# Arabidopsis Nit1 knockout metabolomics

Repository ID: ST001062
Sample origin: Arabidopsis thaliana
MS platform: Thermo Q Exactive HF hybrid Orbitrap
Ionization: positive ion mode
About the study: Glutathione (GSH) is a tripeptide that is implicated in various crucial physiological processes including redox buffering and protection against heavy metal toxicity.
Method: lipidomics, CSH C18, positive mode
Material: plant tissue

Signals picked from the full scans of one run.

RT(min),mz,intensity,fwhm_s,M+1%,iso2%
10.24,279.1455,5.0e5,40,-,-
10.25,999.8138,1.4e6,4,67,-
10.25,749.6243,6.0e5,5,66,28
10.25,814.7448,5.6e5,4,55,-
10.28,994.8592,2.8e6,5,69,26
10.30,214.1017,1.3e6,10,-,-
10.30,173.1556,1.1e6,5,13,-
10.30,713.5644,1.0e6,5,47,-
10.30,675.6095,9.3e5,6,-,-
10.30,173.4064,6.2e5,4,-,-
10.30,532.4403,5.0e5,7,-,-
10.32,699.5973,3.8e6,5,21,-
10.32,845.7165,1.7e6,5,64,16
10.32,710.6824,9.1e5,6,-,-
10.32,173.1604,7.2e5,4,-,-
10.32,214.1057,6.6e5,52,-,-
10.32,1005.8037,6.0e5,4,66,-
10.33,545.5090,4.2e6,4,46,10
10.33,1000.8504,3.2e6,4,82,33
10.33,397.3530,5.7e5,4,-,-
10.33,243.2111,5.6e5,5,-,-
10.33,257.2267,5.1e5,5,-,-
10.34,271.2425,5.1e5,4,-,-
10.35,297.2582,7.7e5,4,24,-
10.35,666.6195,7.4e5,3,46,-
10.35,299.2738,6.8e5,6,15,-
10.35,796.7398,6.3e5,5,56,-
10.35,285.2581,5.7e5,4,14,-
10.35,327.3049,5.5e5,2,-,-
10.35,205.1956,4.7e5,4,15,-
10.35,161.1326,4.7e5,5,-,-
10.35,203.1797,1.4e6,3,20,-
10.35,369.3521,1.0e6,3,25,-
10.35,191.1796,9.6e5,4,-,-
10.36,808.5500,8.1e5,5,52,23
10.36,217.1952,7.6e5,5,-,-
10.37,404.7785,8.0e5,3,60,-
10.37,367.3364,5.7e5,4,17,-
10.40,848.7715,1.0e6,5,64,-
10.41,150.0269,3.8e6,5,8,-
10.41,477.4463,1.7e6,5,44,-
10.41,750.7133,1.3e6,5,66,-
10.41,853.7271,5.2e5,5,57,-
10.41,323.1970,5.0e5,9,-,-
10.42,163.1331,1.9e6,115,-,-
10.43,874.7873,1.3e6,5,53,20
10.43,755.6688,1.0e6,4,56,8
10.44,900.8031,1.0e6,7,-,-
10.44,879.7428,6.5e5,4,61,19
10.45,905.7584,6.2e5,4,72,-
10.45,413.2668,2.5e6,7,31,3
10.46,901.8064,7.0e5,7,37,-
10.46,317.1153,5.8e5,7,13,-
10.49,141.0006,4.7e6,63,-,-
10.49,214.1021,1.8e6,94,-,-
10.51,706.6511,4.5e6,2,50,13
10.51,726.6256,3.3e6,4,27,-
10.51,711.6067,2.8e6,4,48,15
10.51,689.6241,5.2e5,3,64,-
10.52,299.2738,5.0e5,4,34,-
10.53,384.3712,2.7e6,4,16,-
10.54,694.6511,9.4e5,4,53,14
10.56,685.5907,3.1e6,5,47,13
10.56,699.6065,7.9e5,3,41,-
10.58,214.0329,5.7e5,6,-,-
10.59,880.7922,1.2e6,4,75,26
10.61,279.1776,5.0e5,84,-,-
10.62,790.7449,1.7e6,4,63,18
10.62,795.7003,8.1e5,4,56,-
10.63,209.0811,1.7e6,10,-,-
10.63,816.7606,1.4e6,4,69,22
10.63,191.0706,1.3e6,11,13,-
10.63,821.7156,6.1e5,4,79,-
10.65,392.7784,9.5e5,5,30,-
10.65,787.7157,5.5e5,4,57,-
10.65,410.7784,1.3e6,5,54,-
10.65,749.6243,9.5e5,4,59,18
10.65,409.3834,7.9e5,6,39,-
10.65,214.0743,7.6e5,52,-,-
10.66,1027.8465,1.8e6,4,67,26
10.66,784.5495,8.9e5,6,47,-
10.66,820.5499,4.8e5,7,-,-
10.67,1022.8917,3.3e6,5,75,27
10.67,847.7316,2.6e6,4,68,19
10.67,782.7608,6.5e5,5,-,-
10.69,479.3933,9.6e5,11,-,-
10.69,395.3678,6.2e5,5,-,-
10.69,714.6769,5.6e5,3,-,-
10.69,327.3049,5.4e5,8,19,-
10.70,715.5802,8.5e5,5,59,14
10.71,547.5157,8.2e5,8,-,-
10.71,285.2581,7.3e5,5,28,-
10.71,1073.9999,6.9e5,4,89,36
10.71,173.6594,5.8e5,4,-,-
10.71,299.2738,5.7e5,5,-,-
10.71,243.2112,4.6e5,4,-,-
10.73,562.5355,8.6e5,7,-,-
10.74,795.7007,1.1e6,5,47,16
10.75,880.7920,2.7e6,4,70,27
10.75,885.7462,5.1e5,3,86,-
